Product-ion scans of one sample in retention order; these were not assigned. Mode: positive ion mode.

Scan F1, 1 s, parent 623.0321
331.943  13%; 393.962  23%; 413.970  15%; 415.967  13%; 455.983  21%; 475.990  22%; 477.985  39%; 540.004  95%; 558.015  33%; 623.032  100%.

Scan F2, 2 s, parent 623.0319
331.942  9%; 393.963  17%; 413.969  13%; 415.965  12%; 455.983  14%; 475.989  16%; 477.985  30%; 540.004  84%; 558.015  26%; 623.032  100%.

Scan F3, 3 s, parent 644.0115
408.260  5%; 526.867  6%; 548.188  6%; 602.024  19%; 644.009  100%.

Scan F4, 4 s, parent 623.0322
331.943  9%; 393.964  19%; 413.972  12%; 415.966  13%; 455.982  17%; 475.989  20%; 477.986  32%; 540.004  86%; 558.016  32%; 623.032  100%.

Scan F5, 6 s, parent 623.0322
393.963  18%; 413.970  11%; 415.965  12%; 455.981  18%; 475.989  19%; 477.985  33%; 540.004  84%; 541.005  9%; 558.014  29%; 623.031  100%.

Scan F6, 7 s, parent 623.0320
331.943  8%; 393.962  17%; 413.971  9%; 415.966  10%; 455.983  14%; 475.990  15%; 477.985  30%; 540.004  79%; 558.015  27%; 623.032  100%.

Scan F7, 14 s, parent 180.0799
106.034  10%; 107.041  2%; 120.052  14%; 121.060  100%; 122.063  8%; 134.069  3%; 135.076  1%; 162.067  3%; 180.080  49%.

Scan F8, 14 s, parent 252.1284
72.992  3%; 86.062  3%; 104.076  100%; 105.079  5%; 132.075  20%; 252.128  18%.

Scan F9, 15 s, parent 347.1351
185.070  10%; 186.079  22%; 197.071  12%; 199.088  8%; 200.095  28%; 244.088  13%; 244.125  12%; 288.118  12%; 303.107  58%; 347.135  100%.

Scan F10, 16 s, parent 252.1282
72.991  3%; 86.064  1%; 104.076  100%; 105.080  4%; 132.074  18%; 252.128  17%.

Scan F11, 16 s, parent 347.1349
185.071  10%; 186.077  15%; 197.072  10%; 199.087  9%; 200.095  29%; 227.085  12%; 244.088  11%; 288.119  12%; 303.106  59%; 347.135  100%.

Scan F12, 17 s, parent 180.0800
91.021  1%; 106.034  9%; 107.041  3%; 120.052  18%; 121.060  100%; 122.062  7%; 134.070  3%; 135.071  1%; 162.068  2%; 180.080  39%.

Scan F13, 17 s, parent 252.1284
72.992  2%; 86.062  2%; 104.076  100%; 105.077  2%; 120.050  3%; 132.074  27%; 133.077  2%; 175.094  1%; 180.080  2%; 252.128  23%.

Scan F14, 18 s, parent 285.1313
138.029  9%; 179.059  10%; 195.093  10%; 197.072  100%; 198.076  10%; 226.114  22%; 239.085  10%; 241.065  71%; 270.106  19%; 285.130  34%.

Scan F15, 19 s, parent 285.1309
152.030  11%; 179.060  13%; 197.072  100%; 198.076  21%; 224.103  11%; 226.112  21%; 239.085  10%; 241.065  59%; 270.106  11%; 285.131  41%.

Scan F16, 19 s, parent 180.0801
80.914  3%; 95.015  3%; 100.972  4%; 106.034  10%; 119.020  4%; 120.053  16%; 121.059  100%; 122.064  8%; 134.070  4%; 180.080  44%.

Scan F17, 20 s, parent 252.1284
104.076  100%; 105.082  5%; 115.972  4%; 130.998  3%; 132.074  14%; 133.081  3%; 209.933  4%; 252.129  20%.

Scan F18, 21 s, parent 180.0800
91.018  8%; 95.940  3%; 100.970  5%; 106.035  7%; 120.053  20%; 121.038  3%; 121.059  100%; 122.063  6%; 134.071  6%; 180.080  48%.

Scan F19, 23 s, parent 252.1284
84.927  7%; 104.076  100%; 132.074  28%; 170.943  5%; 188.905  5%; 252.127  24%.

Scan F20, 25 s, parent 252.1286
86.062  5%; 104.076  100%; 105.078  5%; 130.976  4%; 132.075  23%; 134.953  4%; 252.132  15%.

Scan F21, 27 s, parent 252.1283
72.992  6%; 104.076  100%; 105.080  9%; 112.960  6%; 132.075  18%; 186.903  8%; 213.095  7%; 252.125  16%.

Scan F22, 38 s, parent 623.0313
393.962  18%; 413.971  10%; 415.966  12%; 455.983  16%; 475.989  16%; 477.985  29%; 540.004  85%; 541.008  9%; 558.014  26%; 623.032  100%.

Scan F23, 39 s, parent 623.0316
331.944  11%; 393.963  18%; 413.970  11%; 415.964  10%; 455.983  15%; 475.988  21%; 477.984  32%; 540.003  91%; 558.013  26%; 623.031  100%.

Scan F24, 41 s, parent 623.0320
393.963  17%; 413.970  10%; 415.967  11%; 455.983  14%; 475.990  17%; 477.985  35%; 540.003  82%; 541.005  9%; 558.015  29%; 623.032  100%.

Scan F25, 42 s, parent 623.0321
331.944  10%; 393.964  18%; 413.971  12%; 415.964  12%; 455.982  16%; 475.989  16%; 477.985  34%; 540.003  84%; 558.015  28%; 623.031  100%.

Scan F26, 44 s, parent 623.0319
393.963  20%; 413.970  12%; 415.967  12%; 455.985  16%; 475.991  19%; 477.985  34%; 540.004  88%; 541.006  9%; 558.015  28%; 623.033  100%.

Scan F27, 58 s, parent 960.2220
100.975  5%; 339.183  59%; 339.274  7%; 340.187  8%; 341.201  23%; 355.058  8%; 357.197  9%; 571.077  5%; 644.007  100%; 645.012  13%.

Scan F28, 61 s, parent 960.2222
149.016  5%; 339.182  58%; 340.186  13%; 341.200  27%; 343.204  8%; 357.189  11%; 622.034  7%; 644.011  100%; 645.016  15%; 916.240  6%.

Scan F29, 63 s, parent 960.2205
339.182  57%; 339.276  7%; 339.390  6%; 340.187  9%; 341.201  31%; 343.214  11%; 345.230  6%; 622.028  18%; 644.010  100%; 645.018  18%.

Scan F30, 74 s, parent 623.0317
393.963  19%; 413.970  12%; 415.966  12%; 455.983  15%; 475.989  19%; 477.985  35%; 540.004  86%; 541.007  10%; 558.014  29%; 623.031  100%.

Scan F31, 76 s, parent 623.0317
331.944  9%; 393.963  17%; 413.971  13%; 415.966  11%; 455.983  20%; 475.990  17%; 477.985  32%; 540.004  86%; 558.014  30%; 623.032  100%.

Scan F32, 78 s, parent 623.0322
393.963  19%; 413.969  10%; 415.966  12%; 455.983  16%; 475.989  17%; 477.986  30%; 540.004  84%; 541.005  10%; 558.016  26%; 623.032  100%.

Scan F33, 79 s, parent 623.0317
331.943  11%; 393.963  20%; 413.971  12%; 415.968  11%; 455.981  16%; 475.989  19%; 477.986  31%; 540.004  82%; 558.015  30%; 623.032  100%.

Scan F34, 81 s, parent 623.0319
331.944  11%; 393.962  20%; 413.970  12%; 415.966  10%; 455.983  18%; 475.990  19%; 477.985  35%; 540.003  87%; 558.015  26%; 623.032  100%.

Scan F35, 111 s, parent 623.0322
331.944  11%; 393.963  20%; 413.970  13%; 415.966  11%; 455.982  15%; 475.989  18%; 477.985  31%; 540.004  84%; 558.014  26%; 623.032  100%.

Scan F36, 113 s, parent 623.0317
331.944  10%; 393.962  20%; 413.970  13%; 415.966  11%; 455.983  17%; 475.991  17%; 477.985  33%; 540.003  84%; 558.015  27%; 623.031  100%.

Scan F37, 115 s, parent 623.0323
331.943  9%; 393.963  21%; 413.971  13%; 415.965  12%; 455.982  18%; 475.989  19%; 477.985  34%; 540.004  85%; 558.015  27%; 623.032  100%.

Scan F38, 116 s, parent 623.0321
331.943  10%; 393.963  20%; 413.969  12%; 415.967  13%; 455.983  17%; 475.989  20%; 477.985  37%; 540.005  88%; 558.015  29%; 623.033  100%.

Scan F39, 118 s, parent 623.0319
331.942  10%; 393.962  19%; 413.970  12%; 415.965  10%; 455.983  14%; 475.990  18%; 477.986  30%; 540.004  86%; 558.015  27%; 623.032  100%.

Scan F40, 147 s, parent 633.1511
488.802  6%; 518.901  5%; 622.032  7%; 633.151  100%.

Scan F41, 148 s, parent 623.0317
331.942  9%; 393.963  18%; 413.971  11%; 415.966  9%; 455.983  13%; 475.991  16%; 477.984  30%; 540.003  78%; 558.016  25%; 623.033  100%.

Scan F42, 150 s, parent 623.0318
393.964  20%; 413.970  10%; 415.967  11%; 455.984  17%; 475.990  18%; 477.985  32%; 540.004  86%; 541.006  9%; 558.015  29%; 623.032  100%.

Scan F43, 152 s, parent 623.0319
393.964  20%; 413.970  11%; 415.966  12%; 455.983  18%; 475.990  18%; 477.985  35%; 540.004  87%; 541.008  12%; 558.015  29%; 623.032  100%.

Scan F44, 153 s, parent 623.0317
331.943  9%; 393.963  18%; 413.971  11%; 415.965  11%; 455.981  16%; 475.990  21%; 477.986  32%; 540.004  82%; 558.016  26%; 623.032  100%.

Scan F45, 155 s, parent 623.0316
393.963  20%; 413.970  11%; 415.967  12%; 455.983  16%; 475.989  18%; 477.985  32%; 540.004  83%; 541.006  11%; 558.015  28%; 623.032  100%.

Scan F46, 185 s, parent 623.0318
393.964  17%; 413.970  11%; 415.967  11%; 455.983  14%; 475.989  16%; 477.985  34%; 540.004  85%; 541.004  9%; 558.015  27%; 623.032  100%.

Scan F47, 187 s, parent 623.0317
331.943  10%; 393.962  19%; 413.971  10%; 415.966  13%; 455.981  17%; 475.988  17%; 477.985  36%; 540.004  87%; 558.016  31%; 623.031  100%.

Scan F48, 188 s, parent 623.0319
331.943  9%; 393.963  18%; 413.970  11%; 415.966  11%; 455.982  17%; 475.989  18%; 477.985  32%; 540.005  79%; 558.015  29%; 623.031  100%.

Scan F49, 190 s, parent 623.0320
331.944  9%; 393.963  15%; 413.970  11%; 415.965  9%; 455.983  15%; 475.990  16%; 477.984  30%; 540.003  79%; 558.015  27%; 623.032  100%.

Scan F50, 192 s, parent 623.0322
331.943  13%; 393.962  17%; 413.971  14%; 415.966  12%; 455.983  18%; 475.990  20%; 477.984  34%; 540.004  92%; 558.015  30%; 623.032  100%.

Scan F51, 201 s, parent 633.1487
488.332  7%; 538.027  6%; 633.151  100%.

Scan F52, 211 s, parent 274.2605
84.926  9%; 88.044  5%; 102.061  5%; 106.057  8%; 136.947  12%; 170.933  4%; 212.929  5%; 230.230  4%; 256.249  15%; 274.259  100%.

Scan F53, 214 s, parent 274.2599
70.029  3%; 88.042  8%; 102.061  6%; 106.054  8%; 140.893  3%; 158.901  3%; 230.237  4%; 256.249  20%; 257.255  6%; 274.260  100%.

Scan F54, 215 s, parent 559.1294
355.182  5%; 436.826  5%; 559.129  100%.

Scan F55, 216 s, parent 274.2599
88.043  7%; 102.060  8%; 106.055  7%; 152.119  3%; 158.903  4%; 170.932  4%; 230.232  5%; 256.246  24%; 257.253  4%; 274.260  100%.

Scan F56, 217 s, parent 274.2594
84.927  5%; 88.042  13%; 99.955  4%; 102.062  6%; 106.055  15%; 158.901  3%; 194.922  3%; 256.247  27%; 257.249  4%; 274.259  100%.

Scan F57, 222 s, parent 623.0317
331.944  12%; 393.963  22%; 413.971  15%; 415.965  13%; 455.982  21%; 475.990  21%; 477.985  40%; 540.004  98%; 558.015  30%; 623.032  100%.

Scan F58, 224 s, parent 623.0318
331.943  11%; 393.963  19%; 413.970  11%; 415.966  11%; 455.982  16%; 475.991  17%; 477.985  31%; 540.003  85%; 558.015  29%; 623.031  100%.

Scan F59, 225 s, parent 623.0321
331.944  10%; 393.964  19%; 413.970  13%; 415.965  13%; 455.981  17%; 475.989  22%; 477.985  31%; 540.004  84%; 558.014  30%; 623.031  100%.

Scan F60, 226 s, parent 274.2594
88.041  7%; 102.936  6%; 106.059  7%; 130.974  8%; 136.947  10%; 154.917  11%; 172.931  9%; 254.232  26%; 256.250  18%; 274.261  100%.

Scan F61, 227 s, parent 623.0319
393.963  17%; 413.971  11%; 415.966  11%; 455.983  15%; 475.990  17%; 477.985  29%; 540.004  83%; 541.008  9%; 558.015  27%; 623.032  100%.

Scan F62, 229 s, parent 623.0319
393.962  19%; 413.970  12%; 415.966  13%; 455.982  16%; 475.991  18%; 477.986  31%; 540.003  85%; 541.006  10%; 558.015  26%; 623.031  100%.

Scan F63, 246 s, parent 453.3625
180.152  4%; 209.184  3%; 210.166  100%; 211.170  14%; 212.172  2%; 227.195  22%; 228.197  2%; 417.338  4%; 418.325  7%; 436.334  2%.

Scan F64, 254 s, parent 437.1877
162.901  4%; 162.976  4%; 169.999  4%; 188.899  13%; 266.902  5%; 303.139  4%; 437.186  100%.

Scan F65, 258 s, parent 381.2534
171.040  31%; 172.045  5%; 173.054  7%; 188.898  10%; 297.312  6%; 307.976  4%; 339.185  10%; 381.254  100%.

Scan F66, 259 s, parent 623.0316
331.943  9%; 393.963  16%; 413.971  10%; 415.966  11%; 455.982  16%; 475.989  18%; 477.985  31%; 540.004  84%; 558.016  27%; 623.032  100%.

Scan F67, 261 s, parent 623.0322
393.962  18%; 413.971  13%; 415.966  12%; 455.982  18%; 475.989  18%; 477.985  33%; 540.003  86%; 541.005  11%; 558.014  27%; 623.032  100%.

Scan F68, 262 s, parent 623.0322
331.944  10%; 393.963  17%; 413.970  13%; 415.966  12%; 455.983  17%; 475.990  21%; 477.984  31%; 540.004  89%; 558.016  28%; 623.031  100%.

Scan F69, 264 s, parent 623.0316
331.944  10%; 393.962  20%; 413.971  13%; 415.965  12%; 455.982  17%; 475.989  20%; 477.985  35%; 540.004  87%; 558.015  30%; 623.032  100%.

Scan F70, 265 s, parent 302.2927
84.927  3%; 88.041  6%; 102.058  3%; 106.056  4%; 149.070  3%; 165.955  4%; 240.255  3%; 258.267  5%; 284.283  19%; 302.294  100%.

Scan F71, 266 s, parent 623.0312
331.943  11%; 393.963  20%; 413.971  14%; 415.966  11%; 455.982  16%; 475.990  19%; 477.985  32%; 540.004  94%; 558.015  27%; 623.032  100%.

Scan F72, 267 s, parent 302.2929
106.055  8%; 134.926  5%; 145.076  5%; 159.094  8%; 187.091  5%; 244.903  5%; 255.734  5%; 284.278  11%; 302.292  100%.

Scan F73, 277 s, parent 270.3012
84.927  1%; 100.084  1%; 102.096  3%; 114.888  1%; 148.987  1%; 180.964  1%; 184.183  5%; 186.200  36%; 187.203  2%; 270.301  100%.

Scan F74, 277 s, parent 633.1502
378.861  6%; 431.915  5%; 633.150  100%.

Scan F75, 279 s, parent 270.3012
85.068  1%; 93.040  1%; 102.098  4%; 114.097  1%; 154.959  1%; 170.932  1%; 184.184  4%; 186.201  32%; 187.204  4%; 270.301  100%.

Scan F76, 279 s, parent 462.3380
86.063  4%; 104.076  71%; 105.079  3%; 132.076  30%; 223.048  3%; 225.021  7%; 242.929  4%; 272.948  3%; 283.941  3%; 462.337  100%.

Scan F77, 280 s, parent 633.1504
224.923  6%; 412.848  7%; 633.151  100%.

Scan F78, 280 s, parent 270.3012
85.067  1%; 102.096  1%; 114.096  2%; 130.973  1%; 170.933  2%; 176.916  1%; 184.185  4%; 186.200  35%; 187.203  4%; 270.301  100%.

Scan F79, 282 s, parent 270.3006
84.926  3%; 102.094  2%; 130.976  3%; 148.987  2%; 158.167  2%; 184.187  4%; 186.201  33%; 187.202  4%; 226.237  2%; 270.301  100%.

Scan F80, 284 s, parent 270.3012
102.097  4%; 130.976  3%; 150.913  2%; 152.918  3%; 160.900  3%; 186.201  24%; 187.206  7%; 188.895  2%; 226.237  2%; 270.301  100%.

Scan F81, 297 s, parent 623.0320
331.942  11%; 393.963  17%; 413.971  14%; 415.966  11%; 455.984  17%; 475.990  20%; 477.985  38%; 540.005  85%; 558.015  27%; 623.032  100%.

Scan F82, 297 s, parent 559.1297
104.077  100%; 105.076  6%; 132.074  18%; 136.947  6%; 175.040  6%; 178.083  10%; 252.132  6%; 335.120  6%; 479.293  6%; 559.128  69%.

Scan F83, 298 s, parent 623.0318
331.944  10%; 393.963  18%; 413.971  14%; 415.966  12%; 455.983  17%; 475.989  19%; 477.986  32%; 540.004  86%; 558.016  28%; 623.032  100%.

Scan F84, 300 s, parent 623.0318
393.963  20%; 413.969  13%; 415.967  10%; 455.983  17%; 475.989  20%; 477.985  36%; 540.004  92%; 541.006  10%; 558.015  29%; 623.032  100%.

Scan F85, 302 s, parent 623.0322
331.944  10%; 393.963  18%; 413.969  11%; 415.966  11%; 455.982  16%; 475.990  17%; 477.985  34%; 540.004  77%; 558.014  27%; 623.031  100%.

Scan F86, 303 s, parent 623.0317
331.944  11%; 393.963  20%; 413.969  10%; 415.966  12%; 455.982  18%; 475.990  20%; 477.985  34%; 540.004  90%; 558.015  25%; 623.032  100%.

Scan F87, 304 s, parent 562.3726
72.993  1%; 86.062  1%; 104.076  53%; 105.080  4%; 106.082  1%; 132.075  16%; 252.129  1%; 559.130  3%; 560.128  2%; 562.372  100%.

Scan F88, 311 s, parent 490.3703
104.076  63%; 105.076  5%; 132.074  23%; 178.085  16%; 188.898  3%; 246.902  2%; 252.130  3%; 312.884  3%; 376.851  3%; 490.369  100%.

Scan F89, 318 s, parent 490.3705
72.993  1%; 104.076  49%; 105.078  3%; 132.074  15%; 206.912  1%; 252.123  1%; 254.873  1%; 346.900  1%; 472.357  1%; 490.370  100%.

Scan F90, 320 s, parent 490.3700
72.992  1%; 86.063  1%; 104.076  62%; 105.079  4%; 132.074  21%; 133.078  2%; 252.128  1%; 490.370  100%.

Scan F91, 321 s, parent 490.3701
86.062  2%; 104.076  74%; 105.079  5%; 132.075  23%; 133.078  1%; 252.130  1%; 490.370  100%.

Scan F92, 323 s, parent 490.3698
86.063  2%; 104.076  70%; 105.079  4%; 132.074  19%; 133.080  2%; 178.089  1%; 188.893  1%; 220.915  1%; 313.267  1%; 490.370  100%.

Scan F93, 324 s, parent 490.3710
86.064  2%; 90.943  2%; 104.076  89%; 105.080  6%; 132.074  30%; 133.078  2%; 252.129  1%; 253.131  2%; 417.726  2%; 490.370  100%.

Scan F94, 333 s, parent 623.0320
393.962  20%; 413.972  16%; 415.965  12%; 455.983  19%; 475.990  18%; 477.986  35%; 540.003  95%; 541.007  12%; 558.016  30%; 623.032  100%.

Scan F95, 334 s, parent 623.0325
393.963  20%; 413.970  10%; 415.966  10%; 455.983  18%; 475.990  20%; 477.985  33%; 540.004  88%; 541.008  10%; 558.014  28%; 623.031  100%.

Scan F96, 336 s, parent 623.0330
393.965  18%; 413.971  10%; 415.964  10%; 455.982  17%; 475.989  18%; 477.985  31%; 540.003  81%; 541.005  8%; 558.015  31%; 623.032  100%.

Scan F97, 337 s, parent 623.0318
393.962  20%; 413.971  15%; 415.964  10%; 455.984  17%; 475.989  22%; 477.985  34%; 540.004  82%; 541.008  10%; 558.015  29%; 623.032  100%.

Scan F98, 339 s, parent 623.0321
393.963  22%; 413.970  14%; 415.967  14%; 455.984  18%; 475.989  22%; 477.986  36%; 540.004  100%; 541.005  11%; 558.015  31%; 623.032  99%.

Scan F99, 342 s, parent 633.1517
226.898  6%; 236.906  6%; 304.891  6%; 466.080  6%; 544.327  6%; 633.150  100%.

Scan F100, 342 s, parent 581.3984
157.077  39%; 165.069  55%; 171.096  31%; 183.095  32%; 203.120  27%; 207.115  31%; 221.135  67%; 489.333  100%; 490.334  47%; 581.398  94%.

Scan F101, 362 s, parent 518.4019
60.044  1%; 95.048  1%; 104.076  49%; 105.078  2%; 132.075  17%; 133.077  2%; 252.132  2%; 518.402  100%.

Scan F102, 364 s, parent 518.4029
104.076  52%; 105.079  6%; 132.075  20%; 133.078  2%; 235.121  1%; 252.132  2%; 314.857  1%; 390.861  1%; 500.388  1%; 518.402  100%.

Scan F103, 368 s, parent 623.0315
393.964  17%; 413.971  12%; 415.965  12%; 455.982  16%; 475.989  20%; 477.985  34%; 540.004  91%; 541.006  10%; 558.015  31%; 623.032  100%.

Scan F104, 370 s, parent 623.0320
331.944  11%; 393.963  22%; 413.971  13%; 415.967  13%; 455.982  17%; 475.990  19%; 477.985  37%; 540.004  96%; 558.015  32%; 623.031  100%.

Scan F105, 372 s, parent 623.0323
331.943  11%; 393.964  20%; 415.967  10%; 455.982  17%; 475.990  21%; 477.986  32%; 540.004  87%; 541.009  10%; 558.015  29%; 623.032  100%.

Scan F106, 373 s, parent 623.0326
331.944  11%; 393.962  20%; 413.969  14%; 415.966  10%; 455.983  15%; 475.990  22%; 477.985  34%; 540.003  91%; 558.015  29%; 623.033  100%.

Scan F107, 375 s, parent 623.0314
351.949  11%; 393.963  20%; 413.971  13%; 415.966  15%; 455.983  17%; 475.991  21%; 477.986  40%; 540.004  94%; 558.015  34%; 623.032  100%.

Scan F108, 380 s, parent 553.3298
143.059  41%; 157.078  47%; 169.078  63%; 171.094  60%; 195.096  48%; 196.105  55%; 209.109  48%; 211.130  100%; 223.129  46%; 553.327  66%.

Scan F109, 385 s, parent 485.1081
128.925  5%; 485.109  100%.

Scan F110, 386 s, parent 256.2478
74.024  4%; 102.060  14%; 115.972  5%; 123.086  4%; 134.078  5%; 156.866  4%; 158.905  4%; 256.248  100%.

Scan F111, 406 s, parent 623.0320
393.964  18%; 413.970  11%; 415.967  10%; 455.983  17%; 475.988  18%; 477.986  31%; 540.004  81%; 541.007  10%; 558.015  28%; 623.031  100%.

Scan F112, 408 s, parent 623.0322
393.964  20%; 413.969  13%; 415.966  10%; 455.981  16%; 475.990  18%; 477.985  35%; 540.004  85%; 541.006  11%; 558.014  28%; 623.032  100%.

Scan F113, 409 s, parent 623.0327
331.942  10%; 393.964  21%; 413.969  13%; 415.967  13%; 455.982  18%; 475.990  23%; 477.985  36%; 540.004  91%; 558.015  32%; 623.032  100%.

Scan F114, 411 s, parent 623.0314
331.944  9%; 393.963  18%; 413.971  11%; 415.966  11%; 455.982  17%; 475.990  17%; 477.985  31%; 540.004  82%; 558.015  27%; 623.032  100%.

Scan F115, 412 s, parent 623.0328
331.942  11%; 393.963  18%; 413.971  11%; 455.982  15%; 475.990  16%; 477.985  32%; 540.004  82%; 541.006  10%; 558.017  27%; 623.032  100%.

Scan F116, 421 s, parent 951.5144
140.039  1%; 200.929  1%; 405.126  1%; 515.259  2%; 677.315  16%; 678.319  3%; 679.327  1%; 789.461  2%; 819.322  1%; 951.515  100%.

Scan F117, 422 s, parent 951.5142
347.086  2%; 405.128  2%; 406.133  1%; 515.265  2%; 677.314  17%; 678.321  5%; 679.319  1%; 789.458  2%; 790.471  1%; 951.514  100%.

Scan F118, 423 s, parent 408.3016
93.993  10%; 108.012  12%; 150.066  11%; 164.081  26%; 178.098  27%; 192.114  16%; 206.132  24%; 250.162  100%; 251.164  15%; 266.158  16%.

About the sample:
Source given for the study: Rivulariaceae
Instrument: maXis
Method: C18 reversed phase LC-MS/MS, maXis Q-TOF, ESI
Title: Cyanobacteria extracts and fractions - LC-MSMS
